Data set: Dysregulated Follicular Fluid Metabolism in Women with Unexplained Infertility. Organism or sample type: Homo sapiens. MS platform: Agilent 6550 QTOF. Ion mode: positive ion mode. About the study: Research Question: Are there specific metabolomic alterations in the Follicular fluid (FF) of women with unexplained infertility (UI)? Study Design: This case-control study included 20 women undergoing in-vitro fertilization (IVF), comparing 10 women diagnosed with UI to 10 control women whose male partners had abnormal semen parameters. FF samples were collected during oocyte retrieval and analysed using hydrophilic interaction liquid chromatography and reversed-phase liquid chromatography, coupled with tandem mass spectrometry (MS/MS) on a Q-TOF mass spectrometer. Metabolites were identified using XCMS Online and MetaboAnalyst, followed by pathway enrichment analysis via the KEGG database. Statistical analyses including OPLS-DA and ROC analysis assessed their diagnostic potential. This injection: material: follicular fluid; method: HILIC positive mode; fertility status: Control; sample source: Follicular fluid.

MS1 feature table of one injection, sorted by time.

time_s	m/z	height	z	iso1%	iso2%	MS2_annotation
993	667.473	1.8e4	2	73	-
993	689.487	1.5e4	-	-	-
993	964.706	1.4e4	-	-	-
993	535.897	1.3e4	-	-	-
993	652.493	1.3e4	-	-	-
996	369.380	4.2e4	1	26	-
996	860.659	3.5e4	1	48	-
996	904.685	2.9e4	1	47	-
996	571.424	2.5e4	2	64	-
996	549.410	2.5e4	-	-	-
996	615.450	2.4e4	-	-	-
996	593.436	2.3e4	-	-	-
996	527.398	2.2e4	-	-	-
996	948.711	2.2e4	-	-	-
996	637.462	2.2e4	-	-	-
996	436.187	2.1e4	-	-	-
996	304.296	2.0e4	1	19	-
996	505.384	1.9e4	-	-	-
996	179.083	1.8e4	1	16	-
996	656.524	1.8e4	-	-	-
996	992.736	1.7e4	-	-	-
996	659.475	1.7e4	-	-	-
996	506.381	1.5e4	-	-	-
996	681.488	1.5e4	-	-	-
996	491.369	1.4e4	-	-	-
996	483.371	1.3e4	-	-	-
996	612.498	1.3e4	-	-	-
996	332.328	1.2e4	1	22	-
1000	609.276	1.9e5	1	33	6	C33H41N2O9+
1000	116.106	1.1e5	-	-	-
1000	391.281	1.1e5	1	23	-
1000	413.262	7.4e4	1	25	-
1000	338.338	5.2e4	1	22	-
1000	816.633	3.9e4	1	40	-
1000	772.607	3.7e4	1	43	-
1000	728.582	3.6e4	1	41	-
1000	684.556	3.4e4	1	36	-
1000	640.530	3.1e4	-	-	-
1000	149.022	2.8e4	1	11	-
1000	596.504	2.7e4	-	-	-
1000	552.478	2.4e4	-	-	-
1000	508.452	1.7e4	-	-	-
1003	419.312	1.9e5	1	24	-
1003	441.294	1.1e5	1	27	-
1003	488.390	4.5e4	-	-	-
1003	327.250	2.9e4	-	-	-
1003	493.347	2.3e4	-	-	-
1003	127.147	2.0e4	-	-	-
1003	534.410	1.7e4	-	-	-
1003	303.186	1.3e4	-	-	-
1007	323.172	6.7e4	1	22	5
1007	516.420	2.1e4	1	32	-
1007	447.343	2.0e4	-	-	-
1015	372.240	1.8e4	1	28	-
1015	358.224	1.7e4	1	28	-
1019	537.531	2.0e5	1	32	5	C34H69N2O2+
1019	652.629	6.6e4	1	38	8
1019	663.448	4.5e4	1	46	-
1019	559.512	3.1e4	1	35	-	C34H68N2NaO2+
1019	778.547	2.9e4	1	46	15
1023	565.562	1.9e5	1	36	7
1023	680.660	5.7e4	1	45	10
1023	587.543	2.8e4	1	36	-	C36H72N2NaO2+
1030	593.592	3.7e4	1	40	10	C38H77N2O2+
1030	814.625	1.4e4	1	55	-
1035	297.145	5.2e4	1	17	-
1035	455.115	5.1e4	1	24	10
1035	320.160	2.2e4	1	23	-
1035	265.118	1.4e4	-	-	-
1038	257.199	6.2e4	1	17	-
1038	350.171	3.8e4	1	22	-
1038	271.214	2.3e4	1	21	-
1038	219.181	1.7e4	1	15	-
1038	250.985	1.6e4	-	-	-
1038	126.126	1.2e4	-	-	-
1038	454.118	1.2e4	-	-	-
1042	217.168	1.1e6	1	14	-
1042	279.134	4.8e4	1	16	-
1042	336.156	2.6e4	-	-	-
1042	361.091	2.1e4	1	24	-
1042	160.110	2.1e4	1	15	-
1042	371.159	1.8e4	1	22	-
1042	357.144	1.7e4	1	24	-
1042	240.124	1.5e4	1	18	-
1042	364.187	1.2e4	1	24	-
1054	898.778	7.0e4	1	54	-	C57H100O6 [M+NH4]+
1054	896.763	4.4e4	1	60	-
1054	820.731	2.2e4	1	48	-
1054	794.716	2.1e4	1	49	-
1059	874.778	6.6e4	1	55	-
1059	900.793	5.8e4	1	54	-
1059	848.763	4.0e4	1	54	-
1059	822.747	3.4e4	1	54	-
1059	872.763	2.9e4	1	56	-
1059	796.731	2.1e4	1	51	-
1059	808.731	2.0e4	1	54	-
1059	810.746	1.8e4	1	50	-
1059	834.747	1.5e4	1	60	-
1059	369.348	1.4e4	1	25	-
1059	782.715	1.3e4	1	48	-
